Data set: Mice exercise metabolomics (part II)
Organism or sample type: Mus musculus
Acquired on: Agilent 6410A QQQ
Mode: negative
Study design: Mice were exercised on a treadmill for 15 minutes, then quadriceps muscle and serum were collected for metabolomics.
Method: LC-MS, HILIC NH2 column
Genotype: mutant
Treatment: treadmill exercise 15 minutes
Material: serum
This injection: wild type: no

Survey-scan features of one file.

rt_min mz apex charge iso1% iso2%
33.53 199.173 9.5e2 - - -
33.55 233.924 1.4e3 - - -
33.55 339.034 1.4e3 - - -
33.56 124.010 9.9e2 - - -
33.60 141.020 1.0e3 - - -
33.61 234.005 7.9e2 - - -
33.63 230.991 8.8e2 - - -
33.63 284.269 8.5e2 - - -
33.65 136.895 8.7e2 - - -
33.65 173.962 8.0e2 - - -
33.68 292.890 8.7e2 - - -
33.70 262.064 8.8e2 - - -
33.70 316.066 8.7e2 - - -
33.73 330.081 7.9e2 - - -
33.75 209.067 9.6e2 - - -
33.75 271.160 7.9e2 - - -
33.76 234.924 1.3e3 - - -
33.78 230.988 9.1e2 - - -
33.80 330.920 1.4e3 - - -
33.80 162.842 9.1e2 - - -
33.81 171.142 1.9e3 - - -
33.81 326.029 1.0e3 - - -
33.81 214.914 7.8e2 - - -
33.85 193.058 1.9e3 - - -
33.86 233.927 1.6e3 - - -
33.86 327.020 7.9e2 - - -
33.88 180.994 1.0e3 - - -
33.88 316.063 7.8e2 - - -
33.91 330.977 9.6e2 - - -
33.93 177.044 1.3e3 - - -
33.93 199.805 1.0e3 - - -
33.93 250.044 9.2e2 - - -
33.93 280.988 7.8e2 - - -
33.95 263.057 1.7e3 - - -
33.95 241.217 8.1e2 - - -
33.96 230.991 8.7e2 - - -
33.98 209.934 1.4e3 - - -
33.98 235.181 9.9e2 - - -
34.00 314.908 9.0e2 - - -
34.01 208.074 2.2e3 - - -
34.03 330.081 8.9e2 - - -
34.03 230.986 8.5e2 - - -
34.05 197.810 2.1e3 - - -
34.05 136.938 9.5e2 - - -
34.05 262.062 8.9e2 - - -
34.05 331.104 8.7e2 - - -
34.08 115.079 1.7e3 - - -
34.10 248.046 2.0e3 - - -
34.10 235.185 1.1e3 - - -
34.10 241.221 8.1e2 - - -
34.11 193.055 2.3e3 - - -
34.11 330.920 1.5e3 - - -
34.11 336.904 1.2e3 - - -
34.11 173.958 7.9e2 - - -
34.13 199.172 9.8e2 - - -
34.13 327.015 8.9e2 - - -
34.15 209.937 1.4e3 - - -
34.15 330.924 1.3e3 - - -
34.15 330.974 9.7e2 - - -
34.16 195.813 1.4e3 - - -
34.18 234.925 1.5e3 - - -
34.20 171.139 1.9e3 - - -
34.20 287.914 1.2e3 - - -
34.21 225.083 7.9e2 - - -
34.23 209.067 1.0e3 - - -
34.25 347.090 7.9e2 - - -
34.26 136.941 8.4e2 - - -
34.26 329.098 8.3e2 - - -
34.26 211.065 8.2e2 - - -
34.28 176.049 2.3e3 - - -
34.30 288.914 2.3e3 - - -
34.33 130.995 9.7e2 - - -
34.35 193.056 2.4e3 - - -
34.35 316.069 9.5e2 - - -
34.35 330.975 8.0e2 - - -
34.35 265.153 7.9e2 - - -
34.36 417.075 1.7e3 - - -
34.36 326.032 9.4e2 - - -
34.36 314.909 9.1e2 - - -
34.38 233.927 1.4e3 - - -
34.43 325.022 1.8e3 - - -
34.43 195.034 8.9e2 - - -
34.45 209.934 1.0e3 - - -
34.45 250.040 7.9e2 - - -
34.46 265.150 8.2e2 - - -
34.50 234.926 1.2e3 - - -
34.51 199.169 1.2e3 - - -
34.55 329.094 1.2e3 - - -
34.55 271.160 9.6e2 - - -
34.56 326.030 9.4e2 - - -
34.56 250.040 7.9e2 - - -
34.60 195.036 8.4e2 - - -
34.60 331.104 8.2e2 - - -
34.61 230.988 9.7e2 - - -
34.65 177.041 1.1e3 - - -
34.65 233.000 1.0e3 - - -
34.65 345.095 1.0e3 - - -
34.70 336.898 1.1e3 - - -
34.73 330.977 9.0e2 - - -
34.75 274.057 1.6e3 - - -
34.76 248.045 2.0e3 - - -
34.80 330.923 1.2e3 - - -
34.83 136.894 1.1e3 - - -
